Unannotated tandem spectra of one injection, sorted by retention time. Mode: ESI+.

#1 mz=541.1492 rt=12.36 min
> [93.0855, 28]
> [121.0279, 948]
> [135.0433, 40]
> [255.0647, 77]
> [269.0810, 999]
> [281.0811, 730]
> [383.0905, 55]
> [384.1004, 30]
> [401.1008, 37]
> [421.1276, 61]
> [451.3347, 30]

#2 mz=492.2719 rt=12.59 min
> [96.0799, 46]
> [206.8411, 50]
> [302.2477, 260]
> [320.2585, 999]
> [339.6824, 47]

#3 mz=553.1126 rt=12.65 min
> [267.0653, 157]
> [333.0742, 59]
> [343.0624, 65]
> [361.0707, 183]
> [375.0815, 77]
> [455.0742, 122]
> [535.1389, 925]
> [553.1138, 999]

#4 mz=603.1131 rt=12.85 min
> [153.0179, 999]
> [191.9023, 41]
> [231.0010, 44]
> [301.0335, 136]
> [302.0410, 55]

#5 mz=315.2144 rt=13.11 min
> [102.2379, 54]
> [148.5126, 86]
> [148.5229, 112]
> [173.5106, 144]
> [255.1197, 82]
> [315.2140, 999]

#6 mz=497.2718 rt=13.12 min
> [80.0754, 48]
> [103.4967, 40]
> [173.4974, 147]
> [173.5164, 317]
> [192.3671, 44]
> [335.2193, 999]
> [360.6189, 48]
> [472.8046, 53]

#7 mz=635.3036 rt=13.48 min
> [117.0970, 36]
> [283.0682, 39]
> [290.9932, 39]
> [635.3044, 999]

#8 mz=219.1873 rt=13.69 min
> [95.0487, 118]
> [107.6899, 33]
> [144.3367, 35]
> [173.5060, 116]
> [177.0206, 33]
> [215.7448, 35]
> [219.1870, 999]

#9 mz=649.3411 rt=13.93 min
> [90.8991, 27]
> [361.1044, 29]
> [463.0202, 35]
> [487.2877, 416]
> [537.3813, 32]
> [649.3406, 999]

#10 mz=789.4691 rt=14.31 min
> [145.9364, 50]
> [414.2158, 999]
> [656.3602, 64]
> [709.4830, 62]

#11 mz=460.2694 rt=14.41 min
> [94.9463, 38]
> [107.0849, 65]
> [119.0851, 999]
> [135.0800, 380]

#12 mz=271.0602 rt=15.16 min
> [94.6435, 31]
> [100.0167, 34]
> [173.4992, 127]
> [173.5181, 140]
> [184.2553, 33]
> [271.0601, 999]

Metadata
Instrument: Orbitrap Fusion
Study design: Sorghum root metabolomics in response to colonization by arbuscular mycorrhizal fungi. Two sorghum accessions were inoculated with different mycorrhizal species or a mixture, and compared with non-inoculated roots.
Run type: pooled QC
Method: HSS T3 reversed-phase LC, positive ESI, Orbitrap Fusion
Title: Sorghum Root Metabolomics
